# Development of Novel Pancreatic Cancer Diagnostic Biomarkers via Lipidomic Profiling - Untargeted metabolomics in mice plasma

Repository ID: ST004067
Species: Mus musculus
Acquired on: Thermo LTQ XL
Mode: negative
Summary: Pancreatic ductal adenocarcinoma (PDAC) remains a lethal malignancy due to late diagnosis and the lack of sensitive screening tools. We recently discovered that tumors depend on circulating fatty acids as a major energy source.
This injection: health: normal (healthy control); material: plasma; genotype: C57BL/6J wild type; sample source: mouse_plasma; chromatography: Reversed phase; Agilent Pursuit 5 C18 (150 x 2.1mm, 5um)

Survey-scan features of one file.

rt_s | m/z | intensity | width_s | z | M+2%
401 | 800.538 | 2.0e4 | 4 | - | -
402 | 160.946 | 3.3e4 | 19 | - | -
403 | 77.184 | 2.8e4 | 12 | - | -
403 | 257.210 | 2.1e4 | 4 | - | -
403 | 243.195 | 1.9e4 | 6 | - | -
404 | 285.241 | 2.2e4 | 6 | - | -
404 | 299.257 | 2.1e4 | 4 | - | -
405 | 747.559 | 1.1e5 | 5 | 1 | -
405 | 669.574 | 2.3e4 | 8 | - | -
412 | 850.553 | 5.4e4 | 8 | 1 | -
412 | 206.987 | 3.8e4 | 16 | - | -
412 | 513.346 | 3.3e4 | 5 | - | -
412 | 152.994 | 2.2e4 | 15 | - | -
412 | 327.231 | 2.1e4 | 3 | - | -
413 | 762.502 | 8.8e4 | 6 | 1 | -
413 | 145.931 | 2.7e4 | 4 | - | -
413 | 77.191 | 2.2e4 | 13 | - | -
415 | 582.505 | 9.4e4 | 6 | - | -
415 | 356.278 | 2.9e4 | 5 | - | -
418 | 583.509 | 3.9e4 | 6 | - | -
418 | 102.975 | 1.7e5 | 16 | - | -
418 | 826.554 | 6.7e4 | 8 | 1 | -
420 | 738.502 | 4.1e4 | 5 | - | -
422 | 110.984 | 6.3e4 | 17 | - | -
426 | 802.554 | 8.6e4 | 12 | 1 | 12
426 | 115.297 | 1.9e4 | 3 | - | -
428 | 764.517 | 2.4e4 | 5 | - | -
429 | 714.503 | 6.0e4 | 6 | 1 | -
431 | 279.231 | 1.5e4 | 6 | - | -
431 | 77.189 | 1.4e4 | 8 | - | -
433 | 229.024 | 2.2e4 | 30 | - | -
434 | 102.975 | 1.4e5 | 16 | - | -
434 | 829.573 | 2.8e4 | 4 | - | -
436 | 186.981 | 1.2e5 | 4 | - | -
436 | 174.961 | 1.1e5 | 6 | - | -
437 | 160.946 | 6.8e4 | 4 | - | -
437 | 192.972 | 6.6e4 | 3 | - | -
437 | 746.507 | 1.0e5 | 8 | - | -
437 | 584.522 | 1.0e5 | 4 | - | -
440 | 229.179 | 8.0e4 | 3 | - | -
